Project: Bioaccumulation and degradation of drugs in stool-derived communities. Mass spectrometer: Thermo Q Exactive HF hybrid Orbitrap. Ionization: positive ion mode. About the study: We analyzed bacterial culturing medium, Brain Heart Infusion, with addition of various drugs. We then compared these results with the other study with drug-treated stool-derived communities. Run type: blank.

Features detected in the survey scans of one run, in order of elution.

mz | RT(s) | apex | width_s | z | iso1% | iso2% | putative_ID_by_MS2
144.9821 | 20 | 1.8e8 | 1 | 1 | 4 | 45 |
214.0896 | 20 | 1.0e8 | 1 | 1 | 10 | 4 |
141.9586 | 20 | 9.7e7 | 1 | 1 | 3 | 3 |
111.0919 | 20 | 2.3e7 | 1 | 1 | 6 | - |
103.9558 | 20 | 1.4e7 | 1 | - | - | - |
121.9663 | 20 | 1.2e7 | 1 | - | - | - |
105.9540 | 20 | 6.6e6 | 1 | - | - | - |
139.9633 | 20 | 6.1e6 | 2 | - | - | - |
116.1072 | 20 | 5.4e6 | 1 | - | - | - |
123.9645 | 20 | 5.1e6 | 1 | - | - | - |
72.0813 | 20 | 4.1e6 | 2 | - | - | - |
182.1652 | 20 | 3.9e6 | 1 | - | - | - |
464.7227 | 20 | 2.7e6 | 2 | - | - | - |
115.1231 | 20 | 2.6e6 | 1 | - | - | - |
155.1179 | 20 | 2.5e6 | 1 | - | - | - |
140.9618 | 20 | 2.3e6 | 2 | - | - | - |
144.1383 | 20 | 1.7e6 | 1 | - | - | - |
286.8916 | 20 | 1.6e6 | 2 | - | - | - |
366.7981 | 20 | 1.3e6 | 1 | - | - | - |
145.9792 | 20 | 1.2e6 | 1 | - | - | - |
96.0811 | 20 | 1.2e6 | 1 | - | - | - |
129.1023 | 20 | 1.1e6 | 1 | - | - | - |
137.1073 | 20 | 1.1e6 | 1 | - | - | - |
115.0949 | 20 | 1.0e6 | 1 | - | - | - |
287.8888 | 21 | 3.1e7 | 2 | 1 | 8 | 7 |
113.9639 | 21 | 2.8e7 | 2 | 1 | 2 | 2 |
159.9692 | 21 | 2.0e7 | 2 | - | - | - |
97.9691 | 21 | 1.3e7 | 2 | - | - | - |
305.8994 | 21 | 1.3e7 | 1 | 1 | 8 | - |
132.1020 | 21 | 1.2e7 | 1 | - | - | - |
118.0864 | 21 | 7.7e6 | 10 | - | - | - |
102.1280 | 21 | 5.9e6 | 4 | - | - | - |
359.8187 | 21 | 5.3e6 | 2 | - | - | - |
285.8935 | 21 | 3.8e6 | 2 | - | - | - |
336.8027 | 21 | 2.9e6 | 1 | - | - | - |
223.9884 | 21 | 1.9e6 | 8 | - | - | - |
142.9590 | 21 | 1.9e6 | 2 | - | - | - |
313.1435 | 21 | 1.8e6 | 2 | - | - | - |
505.7492 | 21 | 1.8e6 | 1 | - | - | - |
111.9685 | 21 | 1.7e6 | 2 | - | - | - |
303.9040 | 21 | 1.7e6 | 2 | - | - | - |
72.9376 | 21 | 1.4e6 | 2 | - | - | - |
128.9509 | 21 | 1.4e6 | 2 | - | - | - |
145.9543 | 21 | 1.3e6 | 2 | - | - | - |
364.7976 | 21 | 1.2e6 | 2 | - | - | - |
161.9696 | 21 | 1.2e6 | 2 | - | - | - |
116.9721 | 21 | 1.1e6 | 1 | - | - | - |
332.9109 | 21 | 1.0e6 | 2 | - | - | - |
357.8232 | 21 | 9.8e5 | 1 | - | - | - |
182.9852 | 21 | 1.3e8 | 20 | 1 | 4 | 14 |
328.9154 | 21 | 2.3e7 | 2 | 1 | 11 | 11 |
180.9898 | 21 | 7.9e6 | 23 | 1 | 7 | 11 |
163.1329 | 21 | 7.7e6 | 54 | 1 | 10 | - |
139.9879 | 21 | 6.7e6 | 5 | - | - | - |
186.9809 | 21 | 6.5e6 | 6 | - | - | - |
140.9958 | 21 | 2.9e6 | 4 | - | - | - |
326.9201 | 21 | 2.9e6 | 2 | - | - | - |
125.0711 | 21 | 1.6e6 | 2 | - | - | - |
166.0975 | 21 | 1.4e6 | 2 | - | - | - |
405.8242 | 21 | 1.4e6 | 2 | - | - | - |
142.9912 | 21 | 1.1e6 | 4 | - | - | - |
589.3970 | 21 | 1.6e7 | 2 | 1 | 39 | 9 | C33H57N4OS2+
680.4805 | 21 | 2.4e6 | 1 | 1 | 37 | - |
692.3456 | 21 | 2.2e6 | 1 | - | - | - |
708.5117 | 21 | 1.8e6 | 2 | - | - | - |
536.1656 | 21 | 1.7e6 | 1 | - | - | - |
663.4540 | 21 | 1.2e6 | 1 | - | - | - |
370.3681 | 22 | 2.1e6 | 2 | - | - | - |
353.3414 | 22 | 1.5e6 | 2 | - | - | - |
426.3941 | 22 | 1.1e6 | 2 | - | - | - |
412.4150 | 22 | 1.1e6 | 2 | - | - | - |
385.2455 | 22 | 5.5e7 | 2 | 1 | 21 | 8 | C19H37N4S2+
269.2476 | 22 | 7.3e6 | 2 | - | - | - | C17H33O2+
311.2945 | 22 | 3.5e6 | 2 | - | - | - |
286.2741 | 22 | 3.4e6 | 2 | - | - | - |
328.3210 | 22 | 2.4e6 | 2 | - | - | - |
342.3003 | 22 | 2.3e6 | 2 | - | - | - |
314.2689 | 22 | 2.1e6 | 2 | - | - | - |
384.3472 | 22 | 2.0e6 | 2 | - | - | - |
339.2895 | 22 | 1.7e6 | 2 | - | - | - |
356.3160 | 22 | 1.5e6 | 2 | - | - | - |
309.2787 | 22 | 1.3e6 | 2 | - | - | - |
272.2584 | 22 | 1.2e6 | 2 | - | - | - |
400.3421 | 22 | 1.2e6 | 2 | - | - | - |
378.2123 | 23 | 1.3e7 | 2 | 1 | 18 | - | C17H32NO8+
227.2006 | 23 | 1.1e7 | 2 | - | - | - | C14H27O2+
255.1955 | 23 | 6.1e6 | 2 | - | - | - |
605.3919 | 23 | 4.9e6 | 2 | 1 | 35 | - |
297.2424 | 23 | 3.7e6 | 2 | - | - | - |
244.2272 | 23 | 3.5e6 | 2 | - | - | - |
390.2487 | 23 | 3.4e6 | 2 | 1 | 26 | - |
300.2534 | 23 | 3.1e6 | 2 | - | - | - |
272.2220 | 23 | 3.0e6 | 2 | - | - | - |
374.2537 | 23 | 2.4e6 | 3 | - | - | - |
316.2482 | 23 | 2.0e6 | 2 | - | - | - |
295.2268 | 23 | 1.9e6 | 2 | - | - | - |
477.3650 | 23 | 1.7e6 | 2 | - | - | - |
267.2319 | 23 | 1.6e6 | 2 | - | - | - |
302.2326 | 23 | 1.6e6 | 2 | - | - | - |
372.2744 | 23 | 1.6e6 | 2 | - | - | - |
